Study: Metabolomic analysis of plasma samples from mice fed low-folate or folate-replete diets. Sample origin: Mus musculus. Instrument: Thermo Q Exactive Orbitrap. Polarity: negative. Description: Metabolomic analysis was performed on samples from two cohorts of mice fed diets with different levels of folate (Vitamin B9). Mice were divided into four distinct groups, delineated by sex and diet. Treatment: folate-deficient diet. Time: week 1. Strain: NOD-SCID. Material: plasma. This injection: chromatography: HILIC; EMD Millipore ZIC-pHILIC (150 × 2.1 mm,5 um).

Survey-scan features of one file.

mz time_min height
234.935 6.95 8.7e4
256.094 6.95 5.3e4
90.954 6.95 4.0e4
185.023 6.95 3.3e4
216.100 6.97 2.6e5
265.045 6.97 2.4e5
187.867 6.97 7.2e4
185.869 6.97 6.7e4
158.083 6.97 4.8e4
93.019 6.97 3.5e4
135.971 6.97 3.4e4
207.831 6.99 2.4e5
227.093 6.99 5.7e4
454.151 6.99 4.6e4
340.962 6.99 3.9e4
110.025 6.99 3.8e4
287.151 7.01 1.2e5
305.038 7.01 5.5e4
102.056 7.03 9.9e4
376.072 7.03 8.7e4
331.996 7.03 3.8e4
230.104 7.05 2.0e5
90.954 7.05 3.9e4
144.111 7.05 3.9e4
177.093 7.05 3.3e4
395.033 7.07 4.1e4
161.010 7.09 1.0e5
189.077 7.09 7.8e4
117.075 7.11 4.4e5
105.936 7.11 4.1e5
107.934 7.11 2.4e5
174.955 7.11 8.5e4
384.179 7.11 4.5e4
868.410 7.13 2.2e5
143.047 7.13 1.9e5
128.072 7.13 1.7e5
260.134 7.13 1.3e5
215.068 7.13 1.1e5
157.026 7.13 6.0e4
296.074 7.13 4.6e4
220.937 7.13 4.4e4
269.055 7.13 4.2e4
274.802 7.13 3.3e4
233.078 7.15 2.0e5
760.109 7.15 5.8e4
98.398 7.15 5.0e4
292.087 7.15 5.0e4
293.115 7.17 4.6e5
221.801 7.17 3.5e5
869.126 7.17 2.7e5
868.267 7.17 8.6e4
125.036 7.17 5.5e4
255.133 7.17 5.2e4
216.088 7.17 3.5e4
115.052 7.17 3.3e4
171.067 7.18 3.3e5
632.176 7.18 2.6e5
75.009 7.18 2.6e5
869.269 7.18 1.8e5
238.128 7.18 1.0e5
254.104 7.18 7.0e4
113.036 7.18 5.7e4
280.904 7.18 4.9e4
90.954 7.18 3.8e4
358.882 7.18 3.7e4
221.082 7.18 3.3e4
868.549 7.20 4.0e5
868.983 7.20 3.5e5
139.007 7.20 3.2e5
197.082 7.20 1.4e5
206.047 7.20 1.1e5
168.078 7.20 9.4e4
194.069 7.20 7.1e4
117.069 7.20 6.5e4
218.112 7.20 5.8e4
244.120 7.20 5.4e4
243.088 7.20 5.1e4
311.115 7.20 4.7e4
122.968 7.20 4.5e4
96.985 7.20 4.5e4
241.120 7.20 4.3e4
228.088 7.20 3.9e4
419.012 7.20 3.8e4
116.960 7.20 3.6e4
155.108 7.22 8.2e4
153.093 7.22 8.0e4
290.038 7.22 6.7e4
344.147 7.22 5.8e4
242.104 7.22 5.8e4
281.113 7.22 4.3e4
390.983 7.22 3.4e4
241.218 7.22 3.4e4
127.077 7.24 1.5e5
310.130 7.24 8.1e4
386.183 7.24 5.3e4
146.025 7.24 4.7e4
134.973 7.24 3.9e4
152.987 7.24 3.3e4
217.109 7.26 4.7e5
225.796 7.26 2.8e5
250.073 7.26 1.7e5
372.972 7.26 1.3e5
121.082 7.26 6.9e4
116.106 7.26 4.4e4
116.078 7.26 3.7e4
219.171 7.26 3.4e4
760.359 7.26 3.3e4
868.697 7.28 4.5e5
294.994 7.28 1.7e5
381.204 7.28 6.9e4
248.925 7.28 6.9e4
179.021 7.28 6.7e4
250.923 7.28 5.1e4
276.800 7.28 4.2e4
209.828 7.28 4.0e4
239.959 7.28 3.9e4
241.109 7.28 3.7e4
269.213 7.28 3.4e4
222.099 7.30 3.9e4
371.976 7.30 3.8e4
162.961 7.32 4.1e4
188.940 7.32 3.4e4
181.037 7.34 1.2e5
228.125 7.34 6.3e4
759.734 7.34 6.0e4
130.023 7.34 4.5e4
851.073 7.36 1.3e5
869.413 7.36 9.0e4
94.982 7.36 6.1e4
253.093 7.36 3.5e4
173.057 7.38 3.2e5
165.077 7.38 1.2e5
304.067 7.38 1.0e5
366.081 7.38 9.6e4
319.068 7.38 5.1e4
226.109 7.38 4.4e4
293.998 7.38 3.5e4
90.954 7.40 3.7e4
204.914 7.40 3.6e4
402.135 7.42 1.7e5
851.407 7.42 7.2e4
759.984 7.42 7.1e4
868.267 7.42 7.0e4
376.137 7.42 4.1e4
140.979 7.42 3.5e4
300.040 7.44 2.7e5
187.098 7.44 2.2e5
908.926 7.44 8.3e4
729.633 7.44 5.7e4
326.962 7.46 1.7e5
850.571 7.46 6.7e4
909.177 7.46 6.6e4
729.202 7.46 6.5e4
404.940 7.46 6.4e4
174.978 7.46 4.9e4
197.013 7.46 3.4e4
364.085 7.46 3.4e4
132.067 7.48 1.1e5
345.024 7.48 1.0e5
251.102 7.48 7.4e4
729.489 7.48 7.3e4
119.067 7.48 4.8e4
285.135 7.48 4.3e4
257.116 7.48 4.1e4
325.145 7.48 4.1e4
175.073 7.50 1.3e5
298.094 7.50 1.2e5
292.892 7.50 8.8e4
288.022 7.50 8.8e4
310.903 7.50 6.2e4
361.152 7.50 6.0e4
215.104 7.50 4.8e4
260.013 7.50 3.9e4
967.135 7.50 3.5e4
192.088 7.52 8.5e4
871.272 7.52 4.0e4
908.675 7.54 5.4e4
728.916 7.54 3.5e4
187.109 7.58 4.2e5
869.819 7.58 1.7e5
888.573 7.58 1.3e5
215.141 7.58 4.5e4
328.156 7.58 4.3e4
760.109 7.58 4.1e4
249.008 7.60 8.0e4
967.023 7.60 7.4e4
729.059 7.60 6.4e4
151.062 7.62 2.0e5
850.739 7.62 8.0e4
967.245 7.62 7.1e4
197.958 7.62 4.3e4
120.067 7.62 3.8e4
376.072 7.64 2.6e5
242.042 7.64 1.5e5
967.135 7.64 7.6e4
159.030 7.64 6.6e4
369.111 7.64 5.4e4
158.127 7.64 5.1e4
235.122 7.64 4.8e4
308.014 7.64 4.8e4
